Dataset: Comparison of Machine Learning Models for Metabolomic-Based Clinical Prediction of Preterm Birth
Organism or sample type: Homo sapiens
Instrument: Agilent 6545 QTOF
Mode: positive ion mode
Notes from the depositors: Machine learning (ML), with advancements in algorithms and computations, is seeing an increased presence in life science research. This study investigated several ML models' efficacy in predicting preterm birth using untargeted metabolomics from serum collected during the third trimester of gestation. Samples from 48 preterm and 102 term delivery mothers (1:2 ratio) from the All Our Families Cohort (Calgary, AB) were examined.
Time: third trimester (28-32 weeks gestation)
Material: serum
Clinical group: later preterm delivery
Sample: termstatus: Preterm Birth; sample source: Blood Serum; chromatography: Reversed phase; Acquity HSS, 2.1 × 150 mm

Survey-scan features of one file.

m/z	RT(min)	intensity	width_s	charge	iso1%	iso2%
155.038	6.44	1.4e3	4	-	-	-
217.081	6.44	7.8e2	5	-	-	-
252.123	6.44	1.9e3	3	-	-	-
229.039	6.44	7.8e2	4	-	-	-
257.034	6.44	7.5e2	5	-	-	-
122.096	6.45	3.2e3	4	-	-	-
369.150	6.45	2.6e3	6	1	19	-
243.156	6.45	2.3e3	6	1	17	-
121.089	6.45	8.7e2	3	-	-	-
192.107	6.45	9.3e2	13	-	-	-
397.229	6.46	1.6e3	9	2	43	-
249.109	6.47	2.9e3	4	-	-	-
195.099	6.47	2.2e3	4	-	-	-
327.176	6.47	1.3e3	5	-	-	-
341.192	6.47	7.4e2	4	-	-	-
309.130	6.48	2.1e3	4	1	16	-
268.224	6.48	9.3e2	4	-	-	-
250.141	6.48	8.6e2	4	-	-	-
433.275	6.48	2.1e3	7	1	20	-
340.208	6.49	1.4e3	3	-	-	-
419.242	6.51	1.5e3	8	-	-	-
339.176	6.52	2.4e3	4	-	-	-
441.255	6.52	1.2e3	8	-	-	-
477.302	6.52	3.5e3	8	1	18	-
214.143	6.53	1.2e3	3	-	-	-
267.155	6.53	1.0e3	5	-	-	-
314.231	6.53	9.9e2	4	-	-	-
302.031	6.53	8.9e2	4	-	-	-
216.195	6.53	8.3e2	4	-	-	-
219.174	6.54	1.2e3	4	-	-	-
323.182	6.55	1.5e3	5	1	23	-
219.098	6.55	7.0e2	7	-	-	-
463.268	6.56	9.1e2	7	2	47	-
522.331	6.56	8.8e2	10	-	-	-
280.187	6.57	9.1e2	5	-	-	-
237.145	6.57	4.9e3	7	1	13	-
291.119	6.57	9.5e2	6	-	-	-
178.099	6.57	8.3e2	3	-	-	-
521.328	6.58	4.4e3	8	-	-	-
205.122	6.58	1.5e3	4	-	-	-
235.093	6.58	1.3e3	5	-	-	-
253.141	6.59	2.5e3	7	1	15	-
106.065	6.59	8.3e2	4	-	-	-
267.119	6.59	2.9e3	6	1	14	-
216.099	6.59	1.7e3	4	-	-	-
122.096	6.60	3.0e3	5	-	-	-
263.124	6.61	2.7e3	7	-	-	-
193.120	6.62	5.7e3	4	-	-	-
565.354	6.62	4.4e3	9	1	24	-
261.169	6.62	2.0e3	3	-	-	-
311.109	6.62	1.2e3	4	-	-	-
273.109	6.62	8.3e2	5	-	-	-
170.575	6.63	1.3e3	4	-	-	-
150.062	6.63	7.8e2	3	-	-	-
243.158	6.63	1.7e3	4	1	20	-
287.182	6.63	1.4e3	8	-	-	-
331.208	6.64	3.0e3	6	1	16	-
305.134	6.64	2.1e3	6	-	-	-
214.143	6.64	1.0e3	4	-	-	-
123.091	6.64	7.7e2	49	-	-	-
352.172	6.65	4.1e3	3	1	14	-
609.380	6.66	4.0e3	9	1	30	-
285.130	6.66	2.4e3	4	1	15	-
269.114	6.66	1.1e3	3	-	-	-
241.176	6.67	1.1e3	4	-	-	-
231.098	6.68	1.0e3	4	-	-	-
257.135	6.68	7.7e2	6	-	-	-
311.146	6.69	1.2e3	6	-	-	-
183.101	6.70	3.4e3	14	-	-	-
285.166	6.70	1.5e3	11	-	-	-
331.150	6.70	2.8e3	5	1	20	-
653.406	6.71	3.4e3	9	1	29	-
170.154	6.71	2.3e3	4	-	-	-
360.210	6.72	2.1e3	9	2	31	-
313.161	6.72	8.0e2	7	-	-	-
375.234	6.73	2.4e3	5	1	17	-
697.432	6.73	1.9e3	8	1	31	-
356.278	6.74	1.4e3	3	-	-	-
325.161	6.74	9.5e2	17	-	-	-
208.133	6.75	1.1e3	4	-	-	-
301.161	6.75	9.6e2	7	-	-	-
741.458	6.76	9.8e2	9	-	-	-
269.171	6.76	1.7e3	4	1	17	-
382.223	6.77	2.9e3	9	2	34	-
406.218	6.77	1.7e3	9	-	-	-
237.145	6.78	3.4e3	4	-	-	-
404.237	6.78	2.5e3	10	2	41	-
177.054	6.78	7.0e2	4	-	-	-
261.109	6.79	4.2e3	4	1	12	-
329.192	6.79	1.4e3	7	-	-	-
158.153	6.79	1.0e3	3	-	-	-
227.126	6.79	1.0e3	18	-	-	-
237.109	6.79	4.1e3	8	1	15	-
419.259	6.80	1.2e3	6	-	-	-
334.236	6.80	7.5e2	3	-	-	-
112.059	6.80	7.0e2	4	-	-	-
251.124	6.80	1.7e3	6	-	-	-
193.120	6.81	5.6e3	4	-	-	-
123.080	6.81	2.2e3	19	-	-	-
267.120	6.82	4.2e3	4	1	14	-
345.187	6.82	8.6e2	5	-	-	-
426.250	6.83	2.2e3	9	2	45	-
231.098	6.83	1.6e3	4	-	-	-
217.080	6.83	1.2e3	4	-	-	-
277.104	6.83	1.1e3	4	-	-	-
126.548	6.84	1.5e3	4	-	-	-
211.596	6.84	1.2e3	4	-	-	-
294.168	6.84	1.1e3	4	-	-	-
210.146	6.84	1.1e3	4	-	-	-
155.106	6.84	9.1e2	4	-	-	-
425.213	6.84	9.0e2	4	-	-	-
448.765	6.84	9.0e2	8	2	35	-
212.127	6.84	7.7e2	4	-	-	-
463.285	6.84	7.1e2	6	-	-	-
234.110	6.84	1.1e3	3	-	-	-
213.111	6.85	1.3e3	4	-	-	-
229.142	6.85	9.1e2	4	-	-	-
470.276	6.85	1.5e3	9	-	-	-
292.189	6.85	1.5e3	6	-	-	-
247.153	6.85	9.7e2	4	-	-	-
407.203	6.85	9.3e2	4	-	-	-
448.263	6.86	1.9e3	8	-	-	-
186.956	6.86	1.0e3	57	-	-	-
219.174	6.86	9.0e2	3	-	-	-
235.093	6.87	8.6e2	5	-	-	-
470.777	6.87	7.6e2	8	-	-	-
492.289	6.87	1.1e3	8	-	-	-
205.120	6.89	1.4e3	5	-	-	-
242.175	6.89	1.1e3	4	-	-	-
501.228	6.89	8.5e2	3	-	-	-
264.156	6.90	3.7e3	4	-	-	-
389.213	6.90	1.2e3	7	-	-	-
373.218	6.90	8.9e2	7	-	-	-
301.197	6.90	1.3e3	7	-	-	-
369.140	6.90	9.6e2	4	-	-	-
323.181	6.91	1.2e3	11	-	-	-
514.302	6.91	9.0e2	8	2	51	-
219.097	6.91	1.1e3	4	-	-	-
337.124	6.91	7.6e2	4	-	-	-
195.137	6.92	3.1e3	6	1	14	-
267.156	6.92	1.5e3	3	-	-	-
223.130	6.92	1.0e3	7	-	-	-
323.145	6.92	8.5e2	11	-	-	-
112.036	6.92	1.9e3	4	-	-	-
230.174	6.92	1.5e3	6	-	-	-
203.127	6.92	1.4e3	4	-	-	-
271.151	6.92	8.9e2	4	-	-	-
202.120	6.92	8.1e2	4	-	-	-
132.549	6.93	3.6e3	4	-	-	-
157.122	6.93	2.9e3	4	1	14	-
443.193	6.93	2.6e3	3	1	20	-
302.044	6.93	1.2e3	4	-	-	-
298.072	6.93	9.0e2	3	-	-	-
91.054	6.93	8.6e2	4	-	-	-
222.101	6.94	5.3e3	3	2	20	-
125.096	6.94	3.3e3	3	-	-	-
282.100	6.94	1.9e3	3	-	-	-
153.091	6.94	1.7e3	3	-	-	-
142.056	6.94	1.5e3	4	-	-	-
107.086	6.94	1.5e3	5	-	-	-
287.080	6.94	1.3e3	4	-	-	-
198.185	6.94	1.0e3	3	-	-	-
471.192	6.94	7.5e2	3	-	-	-
545.255	6.94	7.2e2	3	-	-	-
465.175	6.94	7.0e2	3	-	-	-
135.080	6.94	2.3e3	4	-	-	-
326.051	6.94	7.7e2	5	-	-	-
289.140	6.94	7.6e2	8	-	-	-
209.117	6.95	4.0e3	4	1	14	-
288.154	6.95	7.5e2	3	-	-	-
433.239	6.95	9.1e2	9	-	-	-
223.094	6.96	1.8e3	4	-	-	-
439.192	6.96	1.0e3	4	-	-	-
251.161	6.96	3.3e3	12	-	-	-
137.096	6.96	7.0e2	9	-	-	-
423.198	6.97	2.4e3	4	1	21	-
291.155	6.97	1.4e3	6	-	-	-
158.153	6.97	9.4e2	3	-	-	-
247.129	6.97	7.7e2	20	-	-	-
279.038	6.98	3.8e3	4	1	13	-
163.038	6.98	2.9e3	4	-	-	-
217.047	6.98	1.7e3	4	-	-	-
355.208	6.98	7.3e2	3	-	-	-
252.161	6.98	7.2e2	12	-	-	-
137.522	6.98	8.1e2	4	-	-	-
339.140	6.98	7.0e2	8	-	-	-
193.120	6.99	2.7e3	7	-	-	-
273.108	6.99	8.8e2	5	-	-	-
263.133	7.00	1.8e3	4	-	-	-
367.134	7.00	1.6e3	4	-	-	-
316.247	7.00	7.8e2	3	-	-	-
265.104	7.01	1.6e3	4	-	-	-
337.160	7.01	1.4e3	9	-	-	-
259.129	7.01	8.0e2	5	-	-	-
128.951	7.02	1.7e3	91	-	-	-
209.151	7.02	8.9e2	5	-	-	-
237.109	7.03	2.5e3	4	-	-	-
107.967	7.03	1.0e3	15	-	-	-
139.111	7.03	8.1e2	8	-	-	-
295.114	7.03	7.9e2	5	-	-	-
169.086	7.03	2.7e3	10	1	15	-
101.950	7.03	1.7e3	16	-	-	-
121.101	7.03	1.0e3	10	-	-	-
123.117	7.03	9.5e2	5	-	-	-
207.098	7.03	8.2e2	5	-	-	-
186.148	7.04	4.6e3	3	1	10	-
167.106	7.04	1.0e3	8	-	-	-
173.165	7.05	1.3e3	3	-	-	-
491.317	7.05	8.8e2	8	1	27	-
265.140	7.06	1.8e3	20	-	-	-
142.976	7.06	1.3e3	63	-	-	-
337.197	7.06	1.1e3	4	-	-	-
483.254	7.06	7.0e2	4	-	-	-
233.115	7.06	5.7e3	4	1	11	-
535.343	7.06	1.4e3	9	1	28	-
261.109	7.07	3.6e3	3	-	-	-
447.291	7.07	1.7e3	6	-	-	-
292.151	7.07	2.8e3	3	-	-	-
579.369	7.07	2.0e3	9	-	-	-
236.161	7.08	4.3e3	7	-	-	-
119.085	7.08	1.4e3	4	-	-	-
230.048	7.08	1.4e3	3	-	-	-
214.180	7.08	7.3e2	6	-	-	-
189.022	7.08	1.5e3	4	-	-	-
421.182	7.08	1.4e3	3	1	29	-
291.119	7.09	2.3e3	5	1	22	-
133.065	7.09	1.5e3	3	-	-	-
235.027	7.09	8.3e2	4	-	-	-
223.130	7.09	8.2e2	6	-	-	-
624.399	7.09	7.1e2	9	-	-	-
331.150	7.10	5.3e3	3	1	14	-
221.114	7.10	1.5e3	5	-	-	-
191.164	7.10	9.1e2	4	-	-	-
253.104	7.10	3.9e3	4	1	11	-
315.177	7.11	3.5e3	4	1	14	-
623.396	7.11	2.8e3	8	-	-	-
251.124	7.11	3.2e3	5	1	14	-
367.720	7.11	7.0e2	9	-	-	-
285.130	7.12	8.0e2	4	-	-	-
407.202	7.12	1.7e3	4	1	27	-
171.138	7.12	1.4e3	3	-	-	-
389.732	7.12	1.1e3	10	-	-	-
269.135	7.13	1.5e3	5	-	-	-
755.473	7.13	1.2e3	9	1	39	-
667.422	7.13	2.6e3	9	1	28	-
367.218	7.13	2.2e3	8	-	-	-
327.176	7.13	8.7e2	4	-	-	-
711.448	7.14	2.0e3	9	1	31	-
153.127	7.14	1.9e3	4	-	-	-
389.231	7.14	2.8e3	7	-	-	-
96.960	7.14	9.3e2	57	-	-	-
411.244	7.15	3.0e3	9	2	44	-
433.258	7.16	2.8e3	9	2	45	-
163.075	7.17	5.0e3	4	1	9	-
145.065	7.17	2.3e3	4	-	-	-
117.069	7.17	1.3e3	4	-	-	-
142.042	7.17	1.2e3	4	-	-	-
292.187	7.17	1.1e3	4	-	-	-
270.205	7.17	1.0e3	3	-	-	-
209.114	7.17	3.0e3	4	-	-	-
205.120	7.17	1.8e3	4	-	-	-
121.528	7.17	1.1e3	3	-	-	-
455.772	7.17	1.0e3	9	-	-	-
203.093	7.18	8.4e2	4	2	31	-
292.211	7.18	7.1e2	4	-	-	-
320.182	7.18	3.1e3	3	-	-	-
382.143	7.18	2.0e3	6	-	-	-
158.153	7.18	1.8e3	4	-	-	-
125.096	7.18	1.6e3	4	-	-	-
381.187	7.18	9.7e2	5	-	-	-
238.103	7.18	7.8e2	3	-	-	-
587.308	7.19	4.8e3	2	1	24	-
227.059	7.19	4.7e3	4	1	12	-
359.136	7.19	2.7e3	4	1	16	-
239.163	7.19	2.1e3	4	1	18	-
171.101	7.19	1.9e3	3	-	-	-
329.102	7.19	1.3e3	4	-	-	-
376.126	7.19	9.6e2	5	-	-	-
398.108	7.19	9.5e2	5	-	-	-
609.290	7.19	8.7e2	3	-	-	-
209.048	7.19	8.3e2	4	-	-	-
221.153	7.19	7.9e2	4	-	-	-
381.118	7.19	7.7e2	4	-	-	-
455.271	7.19	2.3e3	9	1	20	-
477.284	7.19	2.0e3	9	-	-	-
328.095	7.19	1.5e3	4	-	-	-
615.306	7.19	1.0e3	3	-	-	-
169.594	7.19	8.8e2	4	-	-	-
369.122	7.19	7.9e2	4	1	39	-
185.569	7.19	7.0e2	4	-	-	-
301.197	7.20	1.9e3	10	1	19	-
393.187	7.21	1.6e3	4	1	22	-
300.197	7.21	9.0e2	3	-	-	-
404.125	7.21	7.1e2	5	-	-	-
499.296	7.21	1.6e3	10	-	-	-
321.166	7.21	1.5e3	12	1	21	-
626.351	7.21	1.2e3	4	1	30	-
648.332	7.21	8.9e2	4	1	39	-
477.785	7.22	8.6e2	11	-	-	-
521.310	7.22	1.5e3	9	-	-	-
252.635	7.22	1.5e3	3	-	-	-
499.799	7.23	8.8e2	8	-	-	-
430.293	7.23	8.5e2	4	-	-	-
412.283	7.23	7.7e2	4	-	-	-
466.314	7.23	3.4e3	4	1	21	-
488.297	7.23	3.0e3	4	1	30	-
421.181	7.23	1.0e3	5	-	-	-
353.192	7.23	9.9e2	5	-	-	-
313.160	7.24	1.2e3	4	-	-	-
543.323	7.24	1.0e3	9	2	52	-
391.208	7.24	9.6e2	5	-	-	-
361.709	7.25	8.5e2	3	2	42	-
357.129	7.25	8.1e2	6	-	-	-
266.145	7.26	5.1e3	3	2	27	-
339.176	7.26	4.0e3	4	1	15	-
309.166	7.26	3.8e3	5	-	-	-
375.219	7.26	1.5e3	3	2	31	-
531.282	7.26	1.0e3	3	-	-	-
217.120	7.26	1.0e3	5	-	-	-
112.990	7.26	8.0e2	7	-	-	-
521.811	7.26	7.2e2	9	-	-	-
172.028	7.26	3.6e3	4	-	-	-
490.220	7.26	1.3e3	3	1	31	-
538.251	7.26	1.1e3	3	1	33	-
246.118	7.26	1.1e3	3	-	-	-
127.112	7.27	5.5e3	5	1	9	-
320.101	7.27	4.6e3	4	1	14	-
345.223	7.27	3.4e3	11	-	-	-
521.261	7.27	2.2e3	3	1	31	-
313.096	7.27	2.2e3	5	1	18	-
230.143	7.27	1.3e3	3	2	39	-
190.001	7.27	8.7e2	4	-	-	-
57.069	7.27	2.1e3	5	-	-	-
188.000	7.27	2.0e3	5	-	-	-
255.114	7.27	1.7e3	4	-	-	-
150.072	7.27	1.7e3	5	-	-	-
170.083	7.27	1.5e3	5	-	-	-
109.101	7.27	1.3e3	5	-	-	-
239.132	7.27	1.3e3	4	-	-	-
240.129	7.27	7.1e2	3	-	-	-
327.141	7.28	1.5e3	5	-	-	-
208.169	7.29	1.7e3	4	-	-	-
175.080	7.29	8.6e2	5	-	-	-
440.247	7.29	7.4e2	9	2	57	-
499.250	7.29	2.9e3	4	1	25	-
418.233	7.29	7.6e2	10	-	-	-
462.261	7.31	7.4e2	7	-	-	-
389.249	7.31	4.7e3	9	-	-	-
410.288	7.31	1.2e3	3	1	29	-
477.301	7.32	1.8e3	9	-	-	-
433.275	7.32	3.1e3	10	-	-	-
247.130	7.32	2.4e3	5	1	21	-
237.152	7.34	8.2e2	3	-	-	-
255.156	7.35	2.8e3	3	1	15	-
193.120	7.35	1.8e3	4	1	16	-
337.198	7.35	1.1e3	6	-	-	-
167.142	7.35	8.5e2	4	-	-	-
165.127	7.35	8.4e2	4	-	-	-
239.127	7.35	1.7e3	4	-	-	-
156.578	7.35	1.2e3	4	-	-	-
275.123	7.35	1.0e3	5	-	-	-
157.083	7.35	1.0e3	9	-	-	-
163.075	7.36	1.2e3	4	-	-	-
249.109	7.37	3.2e3	4	1	14	25
390.248	7.37	3.1e3	4	1	25	-
69.994	7.37	1.8e3	8	-	-	-
259.128	7.37	1.4e3	4	-	-	-
391.208	7.37	1.2e3	4	-	-	-
153.554	7.37	1.1e3	3	-	-	-
411.177	7.37	9.4e2	4	-	-	-
159.554	7.37	7.4e2	3	-	-	-
210.079	7.37	5.1e3	3	1	9	-
355.210	7.37	3.4e3	4	1	22	-
463.190	7.37	2.5e3	3	1	17	-
311.182	7.37	2.1e3	5	1	18	-
231.097	7.37	1.3e3	3	-	-	-
199.180	7.37	1.3e3	4	-	-	-
373.014	7.37	1.2e3	2	-	-	-
221.162	7.37	1.0e3	4	-	-	-
245.051	7.37	9.0e2	4	-	-	-
345.124	7.37	8.0e2	3	-	-	-
323.079	7.37	7.1e2	3	-	-	-
91.007	7.37	7.1e2	9	-	-	-
169.053	7.38	5.8e3	3	1	7	-
158.962	7.38	5.7e3	8	-	-	-
90.976	7.38	4.3e3	3	-	-	-
90.507	7.38	3.3e3	9	-	-	-
220.934	7.38	3.1e3	2	-	-	-
206.088	7.38	3.0e3	3	2	27	-
243.055	7.38	2.9e3	3	-	-	-
271.049	7.38	2.5e3	4	-	-	-
243.941	7.38	2.3e3	6	-	-	-
305.027	7.38	2.2e3	2	-	-	-
214.917	7.38	2.0e3	2	-	-	-
226.052	7.38	1.9e3	3	-	-	-
215.058	7.38	1.8e3	3	-	-	-
299.010	7.38	1.7e3	2	-	-	-
237.040	7.38	1.6e3	2	-	-	-
340.178	7.38	1.5e3	3	-	-	-
296.255	7.38	1.4e3	5	1	21	-
